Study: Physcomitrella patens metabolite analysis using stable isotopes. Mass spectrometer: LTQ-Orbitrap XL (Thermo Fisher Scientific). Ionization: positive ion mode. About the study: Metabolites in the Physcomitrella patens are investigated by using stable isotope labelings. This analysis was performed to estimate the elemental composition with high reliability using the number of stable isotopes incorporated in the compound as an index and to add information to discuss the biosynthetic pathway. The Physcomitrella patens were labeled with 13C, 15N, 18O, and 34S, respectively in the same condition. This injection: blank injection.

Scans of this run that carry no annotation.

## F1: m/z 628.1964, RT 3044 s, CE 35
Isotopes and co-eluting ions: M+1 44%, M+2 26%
610.274 73
609.563 45
608.960 46
608.305 35
592.643 307
591.894 49
563.127 35
444.905 371
429.059 62
388.678 38
374.294 35
370.989 1000
355.133 281
297.163 34
267.072 36
223.063 359
207.060 177
191.041 43

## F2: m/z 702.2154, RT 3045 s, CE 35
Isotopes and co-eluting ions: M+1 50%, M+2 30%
685.298 315
684.459 157
683.528 155
682.733 55
666.536 633
665.575 83
656.395 45
650.489 40
637.905 36
518.853 107
502.995 53
446.934 42
444.947 878
432.835 31
429.094 1000
397.337 32
370.941 491
355.089 325
341.215 170
297.035 111
281.169 200
267.102 140
265.125 40
251.043 46
223.047 122
207.135 58

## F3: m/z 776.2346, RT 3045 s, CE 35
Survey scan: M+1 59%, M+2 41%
759.523 507
758.838 175
757.565 241
740.921 204
740.236 657
730.495 57
729.870 65
715.616 48
713.018 63
694.866 73
685.879 43
638.835 57
614.969 52
521.118 187
518.755 183
502.890 1000
444.957 331
429.088 467
371.093 410
358.348 40
355.001 306
341.121 215
324.954 59
297.144 137
281.134 795
267.101 321
265.257 58
249.014 101

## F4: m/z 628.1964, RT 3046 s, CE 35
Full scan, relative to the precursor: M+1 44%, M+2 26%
611.219 534
610.479 745
593.956 89
593.328 530
584.531 98
583.402 222
582.446 136
565.278 436
554.407 211
548.345 99
547.428 160
454.475 91
446.052 361
444.903 237
443.358 104
430.310 114
429.162 929
415.292 82
411.280 140
371.956 1000
370.962 551
356.125 382
355.084 238
323.154 115
224.087 170
223.089 233
208.164 119
207.220 215

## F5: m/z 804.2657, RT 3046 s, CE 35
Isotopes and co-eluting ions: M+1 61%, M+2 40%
788.319 112
787.371 85
786.443 163
785.521 236
782.394 58
767.345 124
765.966 63
760.671 60
740.383 792
729.408 74
724.565 57
722.168 109
700.304 81
605.398 56
518.748 170
502.910 1000
445.072 270
444.414 91
433.084 79
429.055 637
370.960 555
355.079 428
341.076 325
325.002 79
297.079 78
281.173 978
267.011 174
265.105 195

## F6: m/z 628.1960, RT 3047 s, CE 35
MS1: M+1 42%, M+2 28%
610.206 92
609.417 51
608.748 50
592.631 319
591.925 41
563.362 32
535.211 31
444.917 390
429.035 59
374.287 40
370.987 1000
355.052 272
297.003 44
223.125 342
207.128 171
191.059 54

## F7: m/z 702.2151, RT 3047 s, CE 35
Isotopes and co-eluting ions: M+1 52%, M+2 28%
685.265 260
684.592 114
683.866 163
683.005 82
666.617 618
665.782 174
656.254 51
650.326 70
639.441 41
638.019 35
627.441 34
518.806 86
502.850 45
462.691 42
444.989 982
429.035 1000
370.926 476
355.024 359
341.189 216
296.932 146
281.149 256
267.009 147
264.979 35
251.013 41
249.189 39
223.170 174
207.197 137

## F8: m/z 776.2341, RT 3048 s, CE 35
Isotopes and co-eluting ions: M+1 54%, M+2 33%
759.336 688
757.483 242
740.896 376
740.223 729
729.744 79
713.698 57
592.624 52
569.179 41
538.624 51
521.043 157
518.932 180
507.312 124
502.974 1000
502.294 126
445.002 345
429.023 453
388.786 45
371.042 448
368.417 46
355.140 325
341.158 315
298.824 64
296.932 169
284.966 48
281.066 696
267.100 147
265.107 56
251.091 93

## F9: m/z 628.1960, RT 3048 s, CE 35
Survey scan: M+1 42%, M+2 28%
611.227 843
610.317 367
594.001 232
593.348 608
583.279 136
582.397 134
566.377 123
565.153 381
555.259 90
547.745 115
547.122 159
478.996 163
446.195 220
445.467 125
430.147 198
429.199 1000
411.215 140
383.288 133
372.011 649
371.114 540
356.200 388
355.081 260
327.066 150
281.120 91
224.207 137
223.210 326
207.150 116
191.141 97

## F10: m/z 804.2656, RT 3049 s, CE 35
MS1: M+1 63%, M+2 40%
786.517 113
785.544 106
747.396 58
744.341 43
740.856 220
740.248 156
676.560 44
627.276 92
605.165 74
560.716 46
519.286 58
518.267 90
503.060 828
502.334 75
445.130 326
444.311 42
429.027 704
415.463 42
370.911 459
358.809 39
355.183 152
340.989 339
297.102 133
281.171 1000
266.983 280
265.226 146
250.881 50
249.024 60

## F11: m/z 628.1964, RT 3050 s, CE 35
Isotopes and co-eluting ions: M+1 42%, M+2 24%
610.265 76
609.448 84
608.478 44
592.791 316
592.111 113
535.078 31
444.912 406
429.051 72
374.386 41
371.000 1000
355.095 295
297.171 49
240.790 42
240.032 30
223.162 375
207.098 179
191.017 44

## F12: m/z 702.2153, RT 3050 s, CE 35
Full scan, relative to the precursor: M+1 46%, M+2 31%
685.246 324
684.223 181
683.341 183
666.497 686
665.565 89
656.536 79
655.526 36
650.486 73
641.321 48
639.246 56
638.188 44
518.772 64
503.092 62
463.158 36
462.083 33
445.025 860
429.113 1000
371.063 534
355.094 335
341.049 245
314.735 54
296.992 109
281.130 230
267.050 119
265.155 32
249.143 42
223.137 119
207.021 75

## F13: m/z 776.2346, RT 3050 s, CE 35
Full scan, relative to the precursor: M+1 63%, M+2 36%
760.481 55
759.378 673
758.645 168
757.692 140
740.474 1000
739.098 133
732.163 51
712.947 77
712.079 79
521.489 47
520.288 56
518.842 154
506.379 70
502.931 832
502.327 124
445.044 345
429.142 498
415.186 50
388.716 125
371.108 457
355.146 296
340.840 232
298.736 82
296.950 128
285.195 85
281.071 916
267.070 138
251.011 94

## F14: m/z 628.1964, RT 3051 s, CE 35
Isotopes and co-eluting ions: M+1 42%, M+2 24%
612.429 94
611.172 918
610.373 298
597.344 81
593.563 527
592.316 89
583.309 180
565.164 327
555.494 101
554.333 379
547.230 224
445.947 423
445.062 112
430.131 180
429.089 1000
415.379 92
411.039 84
376.240 113
371.913 872
370.802 200
356.006 199
355.109 200
327.203 178
267.060 87
224.164 114
223.130 224
208.204 128
207.032 116

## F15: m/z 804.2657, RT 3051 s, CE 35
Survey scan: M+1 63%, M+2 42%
786.357 194
785.314 202
744.249 70
740.485 629
730.554 151
729.314 73
722.440 93
633.942 65
604.907 64
600.098 75
585.447 59
551.216 68
527.365 63
518.802 193
502.916 989
444.970 298
429.124 686
415.061 158
370.935 578
355.053 332
341.144 523
325.118 63
297.013 115
281.172 1000
267.016 306
265.157 89
251.046 81
249.046 64

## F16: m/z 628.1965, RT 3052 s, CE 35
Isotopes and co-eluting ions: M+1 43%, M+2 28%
611.089 30
610.222 57
609.546 68
608.631 43
592.788 352
592.188 67
591.574 31
563.295 38
444.997 408
429.030 55
371.008 1000
355.153 281
296.996 54
267.185 32
223.058 375
207.077 175
191.058 64

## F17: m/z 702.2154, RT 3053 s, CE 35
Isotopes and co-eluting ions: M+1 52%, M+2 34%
685.287 329
684.436 193
683.383 174
666.525 625
665.208 32
656.326 66
650.907 46
650.032 60
518.788 61
503.384 49
445.014 872
429.067 1000
370.983 509
358.771 32
355.040 344
341.110 183
314.748 49
314.013 50
297.117 136
281.099 189
267.096 152
265.030 38
249.103 42
223.145 86
207.160 113

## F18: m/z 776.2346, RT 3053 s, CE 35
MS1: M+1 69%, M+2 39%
759.549 626
758.827 190
757.430 228
740.767 430
740.054 348
729.549 47
713.538 43
593.501 41
538.934 54
538.018 46
522.123 64
521.325 103
518.619 161
503.024 1000
502.211 65
456.910 51
444.908 434
429.038 559
371.008 346
355.137 308
341.023 179
325.019 57
298.786 79
297.080 119
281.119 653
267.049 228
265.115 40
249.107 108

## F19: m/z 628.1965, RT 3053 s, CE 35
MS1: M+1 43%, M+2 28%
612.228 98
611.266 502
610.412 481
593.627 461
592.936 201
583.201 182
565.219 178
555.292 192
554.375 1000
446.015 293
445.074 113
430.314 132
429.166 620
411.260 105
376.296 84
371.953 967
371.003 518
369.203 125
356.153 469
355.301 307
327.305 80
309.046 128
268.246 92
227.154 129
224.220 163
223.194 205
208.024 140
191.043 86

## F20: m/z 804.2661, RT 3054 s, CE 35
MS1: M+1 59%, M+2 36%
787.331 61
786.481 116
785.554 210
768.089 86
763.992 49
760.665 52
759.604 55
740.287 448
730.432 112
605.385 51
591.462 91
544.588 64
527.451 96
518.873 191
503.015 672
445.064 189
444.440 75
429.014 594
371.224 406
355.138 197
341.003 239
325.221 83
297.033 160
281.079 1000
267.246 256
265.110 163
251.066 50
249.100 112

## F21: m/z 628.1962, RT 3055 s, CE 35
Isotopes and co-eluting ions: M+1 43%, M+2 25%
610.192 81
609.307 65
608.380 34
592.731 354
591.829 54
563.193 37
554.287 34
444.938 387
429.114 46
374.293 38
370.970 1000
355.223 285
297.012 44
267.055 38
223.173 387
207.066 163
191.034 50

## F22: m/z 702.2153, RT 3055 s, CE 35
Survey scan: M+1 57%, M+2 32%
685.439 172
684.723 218
683.669 165
682.688 50
666.564 361
665.709 110
655.988 50
650.650 86
639.353 46
638.105 60
518.844 81
503.157 32
462.661 41
445.087 610
444.360 73
429.111 1000
371.017 439
355.060 267
341.112 269
297.075 93
281.175 180
267.130 88
251.123 40
223.071 99
207.110 74

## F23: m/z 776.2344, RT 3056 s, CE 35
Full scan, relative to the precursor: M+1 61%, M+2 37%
759.320 626
757.549 237
741.039 133
740.305 529
734.427 43
730.162 53
713.320 64
712.156 62
584.953 52
537.816 56
523.938 66
521.355 97
520.026 61
518.808 214
502.863 858
444.982 269
429.077 495
371.107 462
355.123 380
341.120 129
325.156 52
298.694 58
296.964 115
281.201 1000
267.125 195
265.104 64
250.826 46
249.088 49

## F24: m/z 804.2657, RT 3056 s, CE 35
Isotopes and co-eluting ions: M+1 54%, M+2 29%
787.338 151
786.376 206
785.558 552
759.289 83
758.312 120
757.711 71
743.838 66
740.722 225
740.029 161
730.094 131
722.673 66
634.624 67
591.251 69
577.179 67
528.358 214
519.009 271
502.843 732
444.863 630
429.052 581
371.055 400
355.178 624
341.091 412
297.007 187
292.205 67
281.166 1000
266.962 308
265.275 83
248.820 128

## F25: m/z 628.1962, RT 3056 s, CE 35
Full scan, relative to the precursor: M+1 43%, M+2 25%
611.418 501
610.566 679
593.929 285
593.235 422
583.473 174
566.437 87
565.109 371
555.680 263
555.068 147
554.342 1000
529.126 98
456.342 105
446.020 408
445.089 100
429.181 452
375.337 161
371.995 598
371.144 538
369.280 329
356.151 330
355.177 168
327.362 138
298.053 116
267.019 145
224.110 101
223.183 209
208.132 105
207.081 227

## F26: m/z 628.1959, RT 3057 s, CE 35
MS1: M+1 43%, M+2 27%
610.327 48
609.348 92
592.844 302
592.062 72
554.351 40
444.906 365
429.072 41
374.241 39
370.960 1000
355.164 286
297.086 45
223.068 350
207.198 163
191.153 52

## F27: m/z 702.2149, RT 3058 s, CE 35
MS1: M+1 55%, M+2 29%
685.274 259
684.473 42
683.807 161
683.078 85
666.705 364
666.060 268
656.844 34
655.902 37
650.592 58
648.563 33
638.253 43
538.485 31
518.889 85
502.860 38
444.878 683
428.942 1000
370.900 441
355.117 276
341.192 160
297.074 108
281.112 165
267.060 125
223.074 95
207.178 66

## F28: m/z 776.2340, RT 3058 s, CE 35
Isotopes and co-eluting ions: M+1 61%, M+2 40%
759.507 563
758.690 93
757.808 69
757.190 68
740.516 918
724.539 52
716.639 68
535.984 56
521.308 76
520.083 51
518.850 296
517.168 47
507.493 56
503.142 1000
502.509 165
445.019 385
429.094 596
415.123 48
401.025 49
370.957 425
355.202 332
341.092 114
296.953 94
281.178 957
267.154 188
265.145 102
251.099 111
249.218 137

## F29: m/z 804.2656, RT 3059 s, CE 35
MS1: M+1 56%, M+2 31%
786.763 222
785.429 233
757.570 58
740.974 99
740.222 380
738.890 58
723.217 73
722.547 80
605.183 177
591.238 59
546.385 59
528.285 105
523.053 55
518.779 105
503.013 577
502.403 141
444.933 300
429.514 118
428.817 520
371.021 631
355.076 328
341.155 376
296.941 155
281.199 1000
267.080 147
265.161 122
251.015 63
249.167 141

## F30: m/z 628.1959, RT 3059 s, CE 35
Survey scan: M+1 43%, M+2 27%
611.130 575
610.173 212
593.937 241
593.284 499
583.333 152
565.468 400
555.315 340
554.289 1000
547.260 386
495.261 84
481.322 90
446.009 292
445.031 221
441.542 84
429.164 481
415.201 100
411.183 172
394.203 84
372.001 600
371.034 323
369.237 136
356.184 260
355.318 335
327.281 123
267.161 181
224.280 147
223.234 311
207.080 172

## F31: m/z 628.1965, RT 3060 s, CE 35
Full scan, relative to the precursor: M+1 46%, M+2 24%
610.124 100
609.128 66
608.342 35
592.789 309
592.106 110
563.368 31
554.264 31
535.148 40
444.947 345
429.246 41
374.295 47
370.988 1000
355.130 329
297.024 42
223.058 363
207.114 186
191.109 50

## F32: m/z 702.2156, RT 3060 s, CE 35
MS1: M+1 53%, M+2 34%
685.404 155
684.746 109
683.722 171
682.815 51
666.620 518
665.768 114
650.769 38
639.516 66
638.624 62
637.700 32
518.752 99
503.184 79
462.916 33
444.929 806
429.026 1000
371.140 453
358.796 42
355.194 415
341.053 195
298.805 31
297.021 75
281.148 183
267.116 95
265.239 56
249.051 54
223.154 146
207.074 115

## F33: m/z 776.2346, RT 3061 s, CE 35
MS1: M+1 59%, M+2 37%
759.479 557
758.837 267
757.686 111
740.590 855
739.903 422
713.326 73
694.206 64
547.388 97
521.191 179
518.869 216
502.914 1000
502.240 96
445.169 248
429.060 677
397.299 84
388.706 76
387.871 71
370.879 646
355.016 278
341.184 412
297.148 59
284.996 70
281.150 870
269.224 92
267.093 276
265.120 59
250.964 94
222.992 59

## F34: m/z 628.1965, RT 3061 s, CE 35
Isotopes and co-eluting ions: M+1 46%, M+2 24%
611.424 938
610.363 594
593.839 421
593.085 544
583.385 298
566.048 173
565.208 485
555.403 168
554.284 973
529.194 138
446.129 334
445.225 376
430.258 144
429.144 1000
411.451 207
393.002 134
375.352 186
371.975 827
371.077 669
370.321 231
369.388 140
356.142 399
355.141 256
323.167 133
223.115 330
208.258 135
207.062 237
190.925 175

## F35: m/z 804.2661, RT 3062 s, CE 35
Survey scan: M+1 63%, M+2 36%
785.729 314
758.222 64
740.430 377
730.627 134
723.207 90
713.314 52
613.528 75
605.407 108
550.152 67
545.335 44
543.403 72
540.277 48
527.517 85
518.955 120
518.210 50
502.964 763
445.069 287
429.106 419
371.015 360
355.148 282
341.155 137
325.159 55
298.791 60
297.001 102
281.187 1000
267.014 111
265.175 62
251.045 52

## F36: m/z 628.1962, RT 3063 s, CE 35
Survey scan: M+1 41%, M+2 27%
610.363 69
609.312 95
608.527 31
592.620 362
535.199 34
444.974 355
429.085 53
370.976 1000
355.165 293
296.963 41
223.102 330
207.095 169
191.071 45

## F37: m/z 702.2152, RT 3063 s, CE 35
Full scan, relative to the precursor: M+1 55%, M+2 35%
685.280 190
684.514 115
683.557 200
666.975 252
666.260 553
665.180 39
656.169 46
650.659 42
639.276 35
638.244 56
620.270 38
518.988 68
503.340 65
489.092 54
462.391 43
444.996 822
428.995 1000
371.000 430
355.074 364
341.227 266
314.848 44
297.031 192
281.227 246
267.133 155
265.108 44
250.904 70
223.096 140
207.073 70

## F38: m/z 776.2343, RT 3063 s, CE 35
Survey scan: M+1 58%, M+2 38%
759.480 706
758.764 170
757.601 271
740.760 681
740.139 560
712.366 58
631.569 67
548.330 48
521.402 101
520.780 108
518.764 171
507.330 59
505.410 57
502.888 1000
444.976 401
429.133 543
415.022 53
388.871 66
371.112 518
355.166 389
341.083 171
325.175 71
298.807 76
296.960 74
281.065 849
267.109 142
265.027 68
249.191 97

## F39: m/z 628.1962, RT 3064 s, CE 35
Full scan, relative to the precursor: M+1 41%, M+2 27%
611.481 450
610.551 967
593.662 630
592.719 94
583.037 160
565.208 515
555.349 227
554.284 833
547.040 229
445.909 573
439.487 123
430.327 191
429.191 1000
411.331 132
376.393 189
372.105 722
371.227 721
370.430 181
369.275 130
356.025 325
355.191 313
327.260 179
279.285 88
268.119 93
224.025 125
223.173 208
208.182 137
207.172 162

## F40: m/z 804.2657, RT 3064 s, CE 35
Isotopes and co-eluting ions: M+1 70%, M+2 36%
787.165 102
786.359 108
785.532 340
768.505 71
757.924 58
741.124 78
740.284 255
656.210 69
631.490 96
605.281 77
544.377 67
529.453 66
527.259 96
518.931 104
507.487 70
502.853 722
444.920 308
429.144 451
411.338 54
371.108 356
355.171 280
341.208 249
325.191 85
314.257 54
297.138 144
281.130 1000
267.151 107
265.243 92

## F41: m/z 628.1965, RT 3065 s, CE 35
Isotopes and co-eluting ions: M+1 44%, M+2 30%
610.300 57
609.277 106
592.641 389
591.655 39
581.334 35
563.350 40
554.292 33
535.218 36
444.899 408
429.139 48
388.926 33
374.271 56
373.285 31
370.996 1000
355.106 289
267.156 43
224.939 34
223.084 350
207.073 177
191.014 52

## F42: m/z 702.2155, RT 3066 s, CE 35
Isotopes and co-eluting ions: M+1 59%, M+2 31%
685.218 265
684.351 181
683.327 145
666.466 597
665.034 63
656.317 48
650.361 96
638.262 42
518.868 88
503.140 92
462.473 38
444.886 1000
429.028 991
370.973 578
354.981 292
341.183 265
314.310 37
296.994 146
281.062 284
267.121 187
249.128 64
223.127 151
207.147 70

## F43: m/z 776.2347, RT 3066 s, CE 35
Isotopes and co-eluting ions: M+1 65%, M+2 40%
759.477 604
758.793 278
757.414 165
740.855 516
740.130 712
731.185 58
730.181 65
611.448 55
548.188 223
547.167 66
523.007 56
521.301 206
518.825 239
507.383 98
503.020 1000
502.373 150
444.700 419
429.078 659
371.018 552
355.132 478
341.143 267
297.023 235
281.070 893
269.171 74
267.185 230
265.070 67
251.064 84
249.126 63

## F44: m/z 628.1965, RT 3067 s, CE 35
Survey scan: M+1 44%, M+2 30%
612.342 148
611.209 1000
609.959 102
593.540 726
583.195 185
565.142 310
555.300 168
554.293 693
547.259 139
495.279 80
446.118 160
444.981 116
430.214 133
429.189 951
412.374 84
411.095 140
383.263 71
372.075 695
370.993 459
369.033 103
367.029 107
356.175 208
355.049 147
327.232 80
268.156 92
224.041 78
223.133 176
207.151 107

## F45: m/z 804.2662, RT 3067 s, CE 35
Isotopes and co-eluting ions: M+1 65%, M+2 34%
787.021 116
786.244 268
785.230 78
767.671 115
758.409 188
740.495 636
729.285 87
700.842 60
674.184 121
656.203 62
543.297 88
528.358 175
527.358 106
518.871 285
502.931 862
444.959 377
429.205 435
415.098 124
371.123 631
355.199 381
341.110 420
327.319 63
325.102 202
313.263 72
297.037 200
281.217 1000
266.984 168
249.064 91

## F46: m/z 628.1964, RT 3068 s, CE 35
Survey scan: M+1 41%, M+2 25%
610.204 76
609.208 75
592.714 321
591.960 41
554.337 30
535.135 33
444.945 392
429.086 72
388.724 41
374.325 50
370.993 1000
355.141 280
335.234 34
296.992 49
281.082 32
267.072 34
223.099 336
207.120 165
191.135 55

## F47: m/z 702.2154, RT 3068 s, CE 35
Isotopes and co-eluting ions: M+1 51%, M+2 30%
685.273 324
684.306 244
683.271 124
666.586 522
665.860 145
656.271 60
650.857 45
637.791 31
518.616 79
503.275 192
473.859 39
444.977 878
433.132 58
429.024 1000
428.418 53
371.069 496
355.065 406
341.151 220
296.964 124
281.154 250
271.268 33
266.958 109
250.990 48
249.087 72
223.131 127
207.131 99

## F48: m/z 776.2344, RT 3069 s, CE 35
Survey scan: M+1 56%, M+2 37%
759.564 436
758.621 187
757.249 123
740.447 1000
739.527 87
730.267 49
713.453 46
712.256 48
704.594 44
694.642 44
548.339 214
547.089 42
521.206 116
518.820 224
502.921 696
444.980 463
429.034 606
415.277 58
388.678 61
370.942 415
355.166 332
341.251 198
325.188 155
297.022 81
281.198 859
268.121 49
266.995 106
249.086 69

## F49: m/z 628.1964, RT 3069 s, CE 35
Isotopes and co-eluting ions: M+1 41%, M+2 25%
612.432 107
611.115 1000
610.152 498
593.917 543
593.195 342
583.248 256
565.101 354
555.320 299
554.324 810
553.646 100
547.434 151
494.997 112
449.442 97
430.302 271
429.229 982
428.517 116
411.250 223
376.302 98
375.287 136
372.121 686
370.986 602
356.100 217
355.125 266
327.231 239
235.239 93
224.133 118
223.060 246
207.079 124

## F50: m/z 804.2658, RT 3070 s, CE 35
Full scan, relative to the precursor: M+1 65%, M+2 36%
786.094 486
785.068 78
757.584 82
740.743 371
740.034 124
730.549 80
724.161 67
528.265 145
527.109 72
526.426 54
518.947 152
503.015 541
502.201 109
445.070 439
429.139 468
414.947 71
388.768 79
371.025 323
355.097 360
341.172 292
326.979 64
325.100 99
297.160 118
281.167 1000
266.977 111
265.065 155
251.048 63
249.171 66

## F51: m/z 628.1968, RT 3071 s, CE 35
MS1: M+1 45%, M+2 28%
610.270 87
609.217 84
608.330 30
592.661 379
591.802 51
554.270 32
444.993 453
429.288 56
388.821 40
374.264 39
370.948 1000
355.062 315
297.147 40
281.107 32
266.989 32
240.787 61
223.074 369
207.100 168
191.067 58
